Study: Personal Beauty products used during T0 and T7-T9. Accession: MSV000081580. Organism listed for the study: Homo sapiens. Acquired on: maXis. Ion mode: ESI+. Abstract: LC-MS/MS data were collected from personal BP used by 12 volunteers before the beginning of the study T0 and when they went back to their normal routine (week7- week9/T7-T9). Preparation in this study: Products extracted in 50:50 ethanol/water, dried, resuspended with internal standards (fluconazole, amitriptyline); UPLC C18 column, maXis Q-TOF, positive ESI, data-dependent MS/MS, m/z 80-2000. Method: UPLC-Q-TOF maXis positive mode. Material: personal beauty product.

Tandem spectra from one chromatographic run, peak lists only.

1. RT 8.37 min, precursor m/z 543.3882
• 543.3885,100
• 356.8181,16
• 518.6780,14
• 82.0288,13
• 367.8145,13
• 407.6919,12
• 523.7113,11
• 338.1060,11
• 161.0791,10
• 181.9394,10
• 247.2416,9
• 184.8849,9
• 216.9322,9
• 371.0586,9
• 541.4474,8
• 358.8866,7
• 459.8762,7
• 337.0941,6
• 541.7481,6
• 407.1582,5
• 521.9521,4

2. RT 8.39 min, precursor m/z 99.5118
• 99.5107,100
• 97.0089,86
• 88.0018,85

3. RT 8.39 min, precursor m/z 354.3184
• 331.3074,100
• 354.3217,71
• 97.0637,51
• 77.0036,48
• 275.2412,44
• 267.2622,44
• 125.1280,41
• 216.9263,39
• 293.2578,39
• 131.0905,38
• 315.2920,37
• 302.0828,35
• 217.0874,34
• 312.3197,34
• 101.0425,32
• 313.1811,31
• 133.9765,30
• 295.2835,29
• 283.1736,29
• 226.9509,28
• 256.8581,26
• 330.8345,25
• 329.3392,24
• 218.8573,22
• 242.8537,18
• 232.0164,17
• 313.2866,16
• 117.1083,9

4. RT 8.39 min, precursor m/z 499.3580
• 499.3598,100
• 284.8134,17
• 226.9449,15
• 472.8239,15
• 433.7162,13
• 346.7805,13
• 404.7429,13
• 441.3134,13
• 385.8587,12
• 460.7505,12
• 497.2929,12
• 344.3230,11
• 158.9666,11
• 415.7149,11
• 201.8632,10
• 444.7907,10
• 326.7719,9
• 332.9568,9
• 397.8334,8
• 253.7958,6
• 414.6901,6
• 397.1477,6
• 496.3623,6
• 491.3965,3

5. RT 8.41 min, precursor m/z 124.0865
• 124.0861,100
• 115.1458,36

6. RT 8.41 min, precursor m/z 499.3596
• 499.3608,100
• 184.8886,24
• 226.9518,21
• 180.9992,19
• 362.9500,15
• 133.0804,14
• 345.8035,13
• 464.3801,13
• 217.9756,12
• 481.3647,12
• 95.0819,12
• 347.2950,12
• 168.0330,11
• 231.0300,11
• 486.2841,11
• 309.2878,10
• 289.1425,10
• 496.5789,10
• 213.0725,10
• 269.9107,10
• 132.0984,10
• 315.2987,9
• 492.3439,9
• 430.1955,9
• 284.8015,8
• 472.0673,8
• 126.1596,8
• 238.9655,5

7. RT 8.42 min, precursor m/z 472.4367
• 114.0901,100
• 132.1007,58
• 472.4319,56
• 158.9665,51
• 320.8510,50
• 164.9063,46
• 268.9513,45
• 184.8847,40
• 383.7719,40
• 425.7415,36
• 453.3253,35
• 470.3813,33
• 368.3595,31
• 99.1133,31
• 367.3550,29
• 306.8139,26
• 422.6951,26
• 240.1040,19
• 433.2853,19
• 214.9454,18
• 368.6915,7

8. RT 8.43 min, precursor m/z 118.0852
• 118.0838,100
• 107.0174,23

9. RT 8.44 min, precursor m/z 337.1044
• 337.1033,100
• 222.9169,40
• 168.0383,36
• 138.1248,30
• 164.8733,30
• 219.8701,27
• 200.8561,25
• 277.1376,25
• 208.0419,22
• 224.9875,21
• 316.1468,18
• 193.0197,17
• 300.8092,17
• 197.0426,9
• 312.6782,3

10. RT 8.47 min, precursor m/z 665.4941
• 665.4989,100
• 663.4498,38
• 663.9210,32
• 632.4866,29
• 236.1560,28
• 662.6359,27
• 363.2156,27
• 495.2602,27
• 243.1481,26
• 160.0538,25
• 395.2129,25
• 646.9374,25
• 265.1603,25
• 297.3060,25
• 464.2650,23
• 505.3764,23
• 653.9647,23
• 391.2470,23
• 538.3295,23
• 377.1725,22
• 545.0385,21
• 382.7488,20
• 477.0829,20
• 663.3320,19
• 343.1731,19
• 394.2057,19
• 409.2568,19
• 640.3203,18

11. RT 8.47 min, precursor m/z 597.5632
• 597.5601,100
• 172.0968,47
• 580.7292,15
• 133.0852,14
• 181.0717,14
• 109.0965,12
• 246.2361,11
• 340.1965,11
• 455.3429,11
• 573.1940,11
• 350.3326,10
• 530.1733,10
• 594.5989,10
• 581.5535,10
• 209.2192,9
• 345.2743,9
• 149.1035,9
• 313.2726,9
• 283.2439,8
• 223.1307,8
• 527.9464,8
• 517.3750,8
• 332.3064,8
• 424.3853,7
• 296.2785,7
• 215.1381,7
• 595.4912,6
• 311.2842,6

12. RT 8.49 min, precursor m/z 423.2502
• 400.2323,100
• 395.2280,74
• 402.2220,53
• 377.2203,51
• 341.1970,40
• 158.1079,32
• 153.0234,30
• 343.1949,29
• 170.9915,28
• 380.2187,28
• 231.9889,27
• 217.0433,27
• 276.1157,27
• 171.0227,26
• 205.0260,26
• 397.2222,26
• 145.0146,26
• 187.0037,26
• 421.3434,26
• 341.2384,25
• 385.2690,25
• 223.1170,24
• 174.9934,24
• 357.2086,23
• 382.2267,23
• 261.1161,23
• 127.9996,22
• 131.0040,22

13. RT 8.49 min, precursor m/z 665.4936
• 665.4950,100
• 409.2540,34
• 660.2271,9
• 663.4739,8
• 82.9478,8
• 410.2628,7
• 170.9981,7
• 647.5538,7
• 338.1971,7
• 359.1989,6
• 223.0028,6
• 101.1004,6
• 244.1347,6
• 391.2584,6
• 623.0620,6
• 662.9694,5
• 408.2578,5
• 605.2865,5
• 661.9650,5
• 558.4820,5
• 616.1242,5
• 658.5220,5
• 394.3356,4
• 583.0881,4
• 594.3851,4
• 643.2206,4
• 656.9670,4
• 333.1779,4

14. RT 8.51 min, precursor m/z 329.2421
• 329.2414,100
• 286.2869,24
• 96.0849,13
• 159.1420,12
• 153.1258,12
• 128.1481,12
• 156.1840,11
• 267.2521,11
• 304.2979,11
• 269.2736,11
• 126.1016,10
• 167.1991,10
• 287.2834,10
• 97.0969,10
• 250.2639,10
• 259.1890,9
• 302.8328,9
• 327.2784,9
• 163.1469,9
• 283.2469,9
• 285.2815,9
• 268.2722,9
• 248.2176,9
• 282.2975,6
• 98.0671,5
• 269.1144,4
• 135.1155,4
• 109.1005,4

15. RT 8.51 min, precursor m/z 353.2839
• 353.2834,100
• 98.1045,25
• 351.1848,16
• 129.0747,14
• 306.2744,14
• 249.2617,13
• 326.8039,13
• 351.2518,13
• 281.1096,12
• 188.7922,11
• 349.3059,11
• 351.3524,10
• 332.3039,10
• 331.4130,3

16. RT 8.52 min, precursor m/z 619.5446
• 619.5446,100
• 617.5128,26
• 194.1370,12
• 617.9307,11
• 194.1591,11
• 193.1510,11
• 617.9660,11
• 555.4510,10
• 165.0864,10
• 586.4676,10
• 285.9501,10
• 199.1213,10
• 144.0705,9
• 297.1137,9
• 133.0811,9
• 139.0327,9
• 293.2099,9
• 329.9525,9
• 616.3412,9
• 398.2336,8
• 609.9172,8
• 413.9936,8
• 421.2332,8
• 396.3435,8
• 253.2195,7
• 598.5612,7
• 612.7534,7
• 331.2470,7

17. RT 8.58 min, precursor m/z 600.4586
• 600.4578,100
• 172.0959,47
• 598.3898,41
• 598.5687,34
• 598.8826,33
• 470.3887,32
• 110.0683,26
• 224.0104,26
• 598.4650,24
• 406.7248,23
• 173.0932,22
• 583.3187,19
• 597.4377,19
• 451.3594,19
• 561.7002,19
• 577.4039,19
• 263.2278,16
• 283.0798,16
• 285.8225,16
• 533.7448,15
• 250.7832,14
• 555.6949,14
• 430.7567,14
• 501.1259,14
• 158.9640,14
• 333.1598,13
• 553.6862,13
• 598.6434,11

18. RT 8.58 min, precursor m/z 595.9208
• 107.9635,100
• 526.1432,57
• 424.3195,50
• 86.1042,50
• 591.4178,46
• 585.6593,45
• 245.2293,43
• 309.6936,42
• 316.1961,41
• 322.7913,41
• 549.7638,40
• 593.4792,40
• 425.1758,39
• 587.4167,39
• 113.1302,35
• 184.8842,35
• 549.5913,35
• 471.1393,34
• 487.7848,34
• 557.4537,34
• 449.3807,31
• 577.5472,31
• 311.3190,30
• 513.6508,30
• 233.0227,27
• 573.7029,27
• 314.7555,25
• 408.7119,24

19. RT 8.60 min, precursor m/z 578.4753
• 150.1122,100
• 165.0895,44
• 576.3839,44
• 576.8807,39
• 366.7247,31
• 161.0437,30
• 270.8491,29
• 576.2582,27
• 151.1128,26
• 545.4514,26
• 200.9603,24
• 125.0546,24
• 410.2729,23
• 540.7720,23
• 578.4833,23
• 291.8772,22
• 576.0482,21
• 196.0614,20
• 411.1874,20
• 99.1193,19
• 225.9756,19
• 327.2319,19
• 465.2334,19
• 549.2327,18
• 322.8842,18
• 463.1646,17
• 234.8228,17
• 239.1255,16

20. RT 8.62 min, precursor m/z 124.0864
• 124.0855,100
• 101.8815,17

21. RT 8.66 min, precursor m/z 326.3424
• 238.8734,100
• 326.3405,99
• 244.8808,87
• 234.9080,53
• 95.0820,50
• 192.8760,47
• 263.8958,47
• 279.9049,47
• 117.0867,45
• 281.9009,44
• 285.8191,43
• 216.1363,42
• 220.8941,42
• 233.8970,41
• 243.8824,41
• 245.9084,41
• 284.2885,41
• 202.8621,40
• 210.8815,38
• 305.1066,38
• 253.9001,37
• 167.0321,35
• 285.3017,35
• 158.9627,34
• 262.8989,34
• 267.2652,32
• 303.3001,32
• 249.8867,24

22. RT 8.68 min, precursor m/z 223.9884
• 200.9733,100
• 137.9614,33
• 161.9660,32
• 82.9443,31
• 156.9778,25
• 126.9650,24
• 175.9666,23
• 143.9562,22
• 159.9433,22

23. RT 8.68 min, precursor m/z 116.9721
• 110.0809,100
• 84.3005,34

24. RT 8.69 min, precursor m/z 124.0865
• 124.0854,100
• 82.0271,9

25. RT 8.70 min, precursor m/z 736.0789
• 736.0801,100
• 427.4297,87
• 367.8299,69
• 719.9746,66
• 197.2241,65
• 727.8213,63
• 716.7403,62
• 329.2383,61
• 244.1660,58
• 311.3381,54
• 360.3193,54
• 394.0440,54
• 734.0829,54
• 413.2867,53
• 503.3987,53
• 567.4542,53
• 284.8288,52
• 398.3056,52
• 312.7733,51
• 356.3828,50
• 114.1391,49
• 428.8571,49
• 409.3395,47
• 434.2424,47
• 310.2820,45
• 170.2075,44
• 233.1703,44
• 117.0890,43

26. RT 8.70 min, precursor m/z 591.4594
• 591.4645,100
• 589.4291,28
• 197.0845,25
• 335.2157,21
• 588.2415,21
• 259.1285,16
• 295.0549,16
• 500.2545,15
• 190.9072,15
• 394.9956,15
• 518.4022,14
• 574.3846,14
• 363.0604,13
• 182.9653,12
• 443.7811,12
• 447.4489,11
• 487.7019,11
• 195.0969,11
• 411.3248,10
• 588.4296,10
• 265.2414,9
• 523.6888,8
• 298.9022,7
• 480.6983,7
• 167.9559,2

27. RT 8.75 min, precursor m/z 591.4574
• 591.4607,100
• 317.2005,35
• 301.8405,25
• 278.2237,24
• 219.1726,23
• 296.2232,23
• 452.3785,21
• 477.4815,21
• 589.3914,21
• 383.1565,21
• 136.0668,20
• 210.9130,20
• 269.2152,19
• 181.9517,19
• 485.0132,19
• 312.9308,17
• 133.0826,16
• 222.0151,16
• 588.5688,16
• 277.2231,16
• 335.2091,16
• 585.0285,16
• 548.2538,16
• 584.9034,15
• 283.2601,15
• 589.4272,15
• 352.8032,15
• 451.3757,15

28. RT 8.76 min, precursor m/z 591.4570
• 591.4561,100
• 335.2129,38
• 230.8730,19
• 481.5088,18
• 242.8504,16
• 317.1989,16
• 282.1907,16
• 504.6880,15
• 406.2759,14
• 80.9448,13
• 251.1234,13
• 107.9664,13
• 442.9559,13
• 589.4302,13
• 336.2229,13
• 194.0816,12
• 526.6404,12
• 471.3291,12
• 467.6548,11
• 546.6404,11
• 226.9448,11
• 266.9144,11
• 338.4202,10
• 545.6973,10
• 215.8675,10
• 297.2303,10
• 171.9026,10
• 589.3832,10

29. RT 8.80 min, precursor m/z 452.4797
• 452.4860,100
• 413.2525,37
• 228.2373,35
• 428.7205,35
• 165.1080,34
• 334.3036,32
• 343.7989,32
• 381.2173,30
• 190.9013,28
• 327.3430,27
• 431.2764,27
• 284.8132,26
• 241.0536,25
• 434.3452,25
• 445.7298,23
• 427.7249,21
• 316.0687,19
• 433.3886,19
• 186.1817,18
• 407.3382,13
• 284.8517,11
• 384.2198,7

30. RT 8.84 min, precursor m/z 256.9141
• 251.9145,100
• 233.8989,60
• 241.0752,53
• 239.1529,40
• 217.8904,34
• 234.8956,33
• 119.9542,32
• 173.1035,32
• 233.1408,29
• 153.1281,26
• 253.8999,24
